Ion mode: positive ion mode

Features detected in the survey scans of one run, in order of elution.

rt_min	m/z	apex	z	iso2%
14.11	186.977	3.4e1	-	-
14.11	429.084	3.2e1	-	-
14.11	149.937	2.9e1	-	-
14.11	100.957	2.7e1	-	-
14.11	298.084	2.4e1	-	-
14.11	281.050	2.2e1	-	-
14.11	496.417	2.2e1	-	-
14.11	796.517	1.4e1	-	-
14.11	377.324	1.3e1	-	-
14.11	673.527	1.1e1	-	-
14.11	761.485	1.0e1	-	-
14.11	393.804	7.7e0	-	-
14.13	702.529	4.8e1	-	-
14.13	223.065	3.8e1	-	-
14.13	186.982	2.9e1	-	-
14.13	167.058	2.1e1	-	-
14.13	185.923	1.2e1	-	-
14.13	128.029	7.9e0	-	-
14.13	108.904	6.2e0	-	-
14.15	716.554	1.5e1	-	-
14.15	156.986	1.3e1	-	-
14.15	153.962	1.1e1	-	-
14.15	272.887	8.1e0	-	-
14.16	352.316	3.0e1	-	-
14.16	452.397	2.3e1	-	-
14.16	141.984	1.6e1	-	-
14.18	659.520	3.0e1	-	-
14.18	100.083	9.6e0	-	-
14.20	244.887	3.1e1	-	-
14.20	438.381	2.4e1	-	-
14.20	239.880	9.1e0	-	-
14.20	109.968	8.1e0	-	-
14.20	295.887	7.1e0	-	-
14.22	659.508	2.9e1	1	-
14.22	293.889	1.1e1	-	-
14.22	100.144	6.1e0	-	-
14.23	133.976	3.2e1	-	-
14.23	103.959	1.3e1	-	-
14.23	153.958	1.0e1	-	-
14.25	245.879	5.4e1	-	-
14.25	186.979	3.1e1	-	-
14.25	183.963	2.0e1	-	-
14.25	105.955	7.1e0	-	-
14.27	702.529	2.7e1	-	-
14.27	796.518	2.3e1	1	-
14.27	106.517	7.1e0	-	-
14.27	224.986	5.8e0	-	-
14.28	513.247	1.5e1	-	-
14.28	153.130	1.4e1	-	-
14.28	685.286	1.4e1	-	-
14.28	419.727	9.1e0	-	-
14.28	189.930	6.1e0	-	-
14.30	223.988	2.6e1	-	-
14.30	418.199	1.9e1	-	-
14.30	419.197	1.5e1	-	-
14.30	655.268	1.2e1	-	-
14.30	743.490	1.2e1	-	-
14.30	282.274	1.2e1	-	-
14.30	501.363	1.0e1	-	-
14.30	448.733	9.1e0	-	-
14.30	106.906	7.1e0	-	-
14.30	109.512	5.1e0	-	-
14.32	144.982	1.9e1	-	-
14.32	187.923	1.5e1	-	-
14.32	553.434	1.4e1	-	-
14.32	102.088	1.4e1	-	-
14.32	338.337	1.1e1	-	-
14.33	142.990	2.4e1	-	-
14.33	149.931	2.2e1	-	-
14.33	391.284	1.7e1	-	-
14.33	469.275	1.7e1	-	-
14.33	927.240	1.5e1	-	-
14.33	484.390	1.2e1	-	-
14.33	703.545	1.1e1	-	-
14.33	154.966	1.0e1	-	-
14.33	118.963	6.1e0	-	-
14.35	244.887	2.7e1	-	-
14.35	746.561	2.0e1	-	-
14.35	377.322	1.4e1	-	-
14.37	540.438	2.4e1	-	-
14.37	250.864	1.8e1	-	-
14.37	158.963	1.7e1	-	-
14.37	246.880	1.6e1	-	-
14.37	302.901	6.1e0	-	-
14.39	482.400	4.6e1	-	-
14.39	438.382	2.9e1	-	-
14.40	466.401	2.1e1	-	-
14.40	114.957	1.7e1	-	-
14.40	247.876	1.6e1	-	-
14.40	128.032	9.5e0	-	-
14.42	133.975	3.4e1	-	-
14.42	452.394	2.9e1	-	-
14.42	487.362	1.2e1	-	-
14.42	391.804	1.2e1	-	-
14.42	146.966	1.1e1	-	-
14.42	389.815	7.1e0	-	-
14.42	482.818	6.8e0	-	-
14.44	482.407	3.7e1	1	-
14.44	702.539	3.2e1	-	-
14.44	458.766	8.1e0	-	-
14.44	100.344	7.7e0	-	-
14.44	171.154	7.2e0	-	-
14.45	655.287	1.2e1	-	-
14.45	106.905	1.0e1	-	-
14.45	686.536	9.1e0	-	-
14.47	244.884	2.3e1	-	-
14.47	149.931	2.0e1	-	-
14.47	250.858	1.4e1	-	-
14.47	572.455	1.3e1	-	-
14.47	184.929	1.2e1	-	-
14.49	116.966	1.4e1	-	-
14.49	393.810	1.2e1	-	-
14.49	109.515	6.1e0	-	-
14.49	298.081	5.8e0	-	-
14.50	658.512	4.8e1	-	-
14.50	636.264	1.9e1	-	-
14.50	628.487	1.7e1	-	-
14.50	454.373	1.1e1	-	-
14.50	172.985	1.0e1	-	-
14.54	158.959	1.4e1	-	-
14.54	153.126	1.2e1	-	-
14.54	177.052	7.3e0	-	-
14.56	284.909	2.5e1	-	-
14.56	142.987	2.1e1	-	-
14.56	103.960	1.2e1	-	-
14.57	653.295	1.6e1	-	-
14.57	247.878	1.5e1	-	-
14.57	114.072	1.1e1	-	-
14.57	404.810	5.1e0	-	-
14.59	102.091	1.7e1	-	-
14.59	181.925	1.2e1	-	-
14.61	702.525	2.0e1	-	-
14.62	111.520	2.6e1	-	-
14.62	142.992	1.8e1	-	-
14.62	112.518	1.4e1	-	-
14.62	108.907	1.2e1	-	-
14.62	171.145	1.0e1	-	-
14.62	100.355	8.1e0	-	-
14.62	180.968	7.1e0	-	-
14.64	465.377	1.2e1	-	-
14.64	396.336	6.6e0	-	-
14.66	715.201	1.3e1	-	-
14.66	286.907	1.3e1	-	-
14.66	458.418	1.3e1	-	-
14.67	145.956	5.2e1	-	-
14.67	141.983	1.7e1	-	-
14.67	156.986	1.3e1	-	-
14.67	328.270	1.0e1	-	-
14.67	610.176	8.1e0	-	-
14.67	716.229	7.4e0	-	-
14.69	368.621	1.4e1	-	-
14.69	185.981	9.1e0	-	-
14.69	255.227	8.1e0	-	-
14.69	439.375	7.1e0	-	-
14.71	394.349	1.2e1	-	-
14.71	170.097	9.9e0	-	-
14.71	100.073	6.1e0	-	-
14.73	102.129	1.5e1	-	-
14.73	106.909	7.3e0	-	-
14.73	135.926	3.6e0	-	-
14.74	187.926	1.5e1	-	-
14.74	615.481	1.3e1	-	-
14.74	153.129	1.3e1	-	-
14.74	927.245	1.1e1	-	-
14.74	154.967	7.1e0	-	-
14.74	188.977	6.6e0	-	-
14.74	183.923	6.1e0	-	-
14.76	137.962	1.0e1	-	-
14.76	410.353	8.1e0	-	-
14.76	125.966	6.1e0	-	-
14.78	284.911	2.8e1	-	-
14.78	483.407	1.0e1	-	-
14.78	252.855	8.1e0	-	-
14.81	297.076	1.3e1	-	-
14.81	438.381	1.2e1	-	-
14.83	354.332	2.1e1	-	-
14.83	181.923	7.1e0	-	-
14.83	554.442	6.4e0	-	-
14.84	659.515	1.8e1	-	-
14.86	247.881	1.8e1	-	-
14.86	106.905	1.4e1	-	-
14.86	108.906	1.1e1	-	-
14.88	284.907	2.9e1	-	-
14.90	610.176	1.5e1	-	-
14.90	527.438	1.2e1	-	-
14.90	715.188	1.1e1	-	-
14.90	335.277	1.1e1	-	-
14.90	187.922	1.1e1	-	-
14.90	154.961	1.0e1	-	-
14.91	172.132	3.7e1	-	-
14.91	391.286	2.0e1	-	-
14.93	100.961	2.3e1	-	-
14.93	655.293	1.7e1	-	-
14.93	496.424	1.4e1	-	-
14.93	498.402	1.1e1	-	-
14.93	466.393	8.9e0	-	-
14.95	116.965	9.2e0	-	-
14.96	570.456	3.9e1	-	-
14.96	102.091	1.7e1	-	-
14.98	703.558	8.1e0	-	-
14.98	261.897	7.2e0	-	-
14.98	236.172	7.1e0	-	-
15.00	484.389	1.5e1	-	-
15.00	102.959	1.3e1	-	-
15.00	124.961	1.2e1	-	-
15.00	483.401	9.7e0	-	-
15.01	246.880	2.0e1	-	-
15.01	158.964	1.7e1	-	-
15.01	304.891	7.1e0	-	-
15.03	247.880	2.1e1	-	-
15.03	185.921	1.4e1	-	-
15.03	315.812	1.2e1	-	-
15.05	284.909	4.5e1	-	-
15.05	336.322	4.2e1	-	-
15.05	186.980	3.4e1	-	-
15.05	112.517	2.8e1	-	-
15.05	702.214	2.2e1	-	-
15.05	355.332	1.7e1	-	-
15.05	102.127	1.6e1	-	-
15.05	496.408	1.5e1	-	-
15.05	302.892	1.3e1	-	-
15.05	396.331	1.0e1	-	-
15.07	715.190	2.4e1	-	-
15.07	520.435	1.8e1	-	-
15.07	274.895	1.6e1	-	-
15.07	109.512	1.3e1	-	-
15.07	267.268	8.1e0	-	-
15.08	112.966	2.1e1	-	-
15.08	105.958	1.6e1	-	-
15.08	146.981	1.6e1	-	-
15.08	482.808	1.4e1	-	-
15.08	153.124	9.1e0	-	-
15.08	466.404	8.2e0	-	-
15.10	676.183	3.6e1	-	-
15.10	119.960	2.2e1	-	-
15.10	100.825	1.2e1	-	-
15.10	394.355	1.1e1	-	-
15.12	619.256	4.4e1	-	-
15.12	286.902	2.3e1	-	-
15.12	137.965	1.7e1	-	-
15.12	655.263	1.6e1	-	-
15.13	241.885	4.9e1	-	-
15.13	100.224	2.5e1	-	-
15.13	453.776	2.2e1	-	-
15.13	270.280	1.9e1	-	-
15.13	108.910	1.3e1	-	-
15.13	240.889	1.0e1	-	-
15.13	404.810	9.1e0	-	-
15.15	172.985	1.7e1	-	-
15.15	795.528	1.3e1	-	-
15.15	866.479	8.1e0	-	-
15.15	248.867	8.1e0	-	-
15.17	583.438	4.6e1	-	-
15.17	313.903	2.7e1	-	-
15.17	482.404	2.3e1	-	-
15.17	716.216	2.2e1	-	-
15.17	106.908	1.5e1	-	-
15.17	642.492	1.1e1	-	-
15.18	746.504	4.1e1	-	-
15.18	247.877	2.5e1	-	-
15.18	283.269	2.1e1	-	-
15.18	754.471	1.8e1	-	-
15.18	124.966	1.4e1	-	-
15.20	186.980	3.5e1	-	-
15.20	702.540	3.3e1	-	-
15.20	673.272	1.1e1	-	-
15.22	105.957	2.1e1	-	-
15.22	716.565	1.7e1	-	-
15.22	402.824	1.7e1	-	-
15.22	339.339	9.1e0	-	-
15.24	140.972	4.9e1	-	-
15.24	614.481	3.6e1	-	-
15.24	142.990	2.9e1	-	-
15.24	438.371	1.4e1	-	-
15.24	297.083	1.2e1	-	-
15.24	215.888	1.2e1	-	-
15.24	558.705	1.0e1	-	-
15.25	111.519	4.2e1	-	-
15.25	927.243	3.7e1	-	-
15.25	824.554	3.6e1	-	-
15.25	102.507	3.0e1	-	-
15.25	440.354	1.9e1	-	-
15.25	611.173	1.6e1	-	-
15.25	527.434	1.3e1	-	-
15.25	102.009	1.0e1	-	-
15.25	616.454	9.1e0	-	-
15.27	183.964	2.4e1	-	-
15.27	256.906	1.9e1	-	-
15.27	170.094	1.8e1	-	-
15.27	313.909	1.5e1	-	-
15.29	244.884	3.8e1	-	-
15.29	424.359	1.3e1	-	-
15.30	141.960	5.8e1	-	-
15.30	135.971	3.5e1	-	-
15.30	147.932	3.4e1	-	-
15.30	247.879	2.9e1	-	-
15.30	658.517	2.6e1	-	-
15.30	240.883	1.2e1	-	-
15.30	185.926	1.0e1	-	-
15.32	223.986	4.5e1	-	-
15.32	124.962	1.6e1	-	-
15.32	669.294	1.4e1	-	-
15.34	453.785	2.4e1	-	-
15.34	391.283	2.3e1	-	-
15.34	427.376	2.2e1	-	-
15.34	584.464	2.2e1	-	-
15.34	156.991	1.6e1	-	-
15.34	158.961	1.5e1	-	-
15.34	177.057	5.5e0	-	-
15.35	570.176	3.9e1	-	-
15.35	582.203	3.6e1	-	-
15.35	538.152	3.5e1	-	-
15.35	583.204	2.3e1	-	-
15.35	610.172	2.2e1	-	-
15.35	153.126	1.7e1	-	-
15.35	236.162	1.3e1	-	-
15.37	244.887	3.7e1	-	-
15.37	100.957	3.2e1	-	-
15.37	611.184	1.9e1	-	-
15.37	223.063	1.4e1	-	-
15.39	183.962	2.2e1	-	-
15.39	454.368	1.2e1	-	-
15.41	122.084	6.1e0	-	-
15.42	141.956	4.2e1	-	-
15.42	142.988	2.4e1	-	-
15.42	498.399	1.3e1	-	-
15.42	304.892	1.3e1	-	-
15.46	570.457	3.6e1	1	-
15.46	146.983	2.3e1	-	-
15.46	528.416	1.5e1	-	-
15.46	106.904	1.4e1	-	-
15.47	658.507	3.5e1	-	-
15.47	102.089	2.2e1	-	-
15.47	452.395	2.2e1	-	-
15.47	108.515	1.9e1	-	-
15.47	422.377	1.6e1	-	-
15.47	100.231	1.5e1	-	-
15.47	114.960	1.3e1	-	-
15.47	660.598	9.1e0	-	-
15.49	610.185	2.6e1	-	-
15.49	141.984	2.4e1	-	-
15.51	258.880	1.2e1	-	-
15.51	187.928	6.1e0	-	-
15.52	240.266	5.3e1	-	-
15.52	282.278	3.1e1	-	-
15.52	302.895	1.9e1	-	-
15.52	179.069	1.1e1	-	-
15.52	106.518	7.1e0	-	-
15.54	140.975	5.0e1	-	-
15.54	424.365	1.2e1	-	-
15.54	482.812	1.1e1	-	-
15.54	100.146	6.5e0	-	-
15.56	106.908	2.1e1	-	-
15.56	315.816	9.6e0	-	-
15.56	391.813	8.3e0	-	-
15.58	391.277	2.1e1	-	-
15.58	613.171	9.1e0	-	-
15.58	185.990	8.1e0	-	-
15.58	399.309	7.1e0	-	-
15.59	659.515	1.6e1	-	-
15.59	188.974	6.1e0	-	-
15.61	133.977	4.4e1	-	-
15.61	135.969	2.8e1	-	-
15.61	427.371	2.3e1	-	-
15.61	246.881	1.9e1	-	-
15.61	114.956	1.4e1	-	-
15.61	172.990	1.4e1	-	-
15.61	345.812	1.3e1	-	-
15.61	100.449	1.2e1	-	-
15.61	760.209	1.1e1	-	-
15.61	558.703	1.1e1	-	-
15.63	715.195	3.1e1	-	-
15.63	223.988	2.8e1	-	-
15.63	171.147	1.4e1	-	-
15.63	124.966	1.1e1	-	-
15.63	776.252	8.1e0	-	-
15.64	149.936	3.2e1	-	-
15.64	402.818	1.6e1	-	-
15.64	109.512	1.2e1	-	-
15.64	288.897	6.1e0	-	-
15.66	284.908	3.4e1	-	-
15.66	482.399	3.0e1	-	-
15.66	343.814	1.8e1	-	-
15.66	452.386	1.7e1	-	-
15.66	153.124	1.0e1	-	-
15.66	483.410	9.2e0	-	-
15.66	121.958	8.1e0	-	-
15.66	112.965	8.1e0	-	-
15.68	171.149	1.8e1	-	-
15.68	615.477	1.8e1	-	-
15.68	108.906	1.8e1	-	-
15.68	283.277	1.5e1	-	-
15.68	136.020	1.3e1	-	-
15.68	295.223	4.9e0	-	-
15.69	241.884	2.4e1	-	-
15.69	186.978	2.2e1	-	-
15.69	716.192	1.7e1	-	-
15.69	142.989	1.7e1	-	-
15.69	760.225	1.0e1	-	-
15.69	113.108	9.1e0	-	-
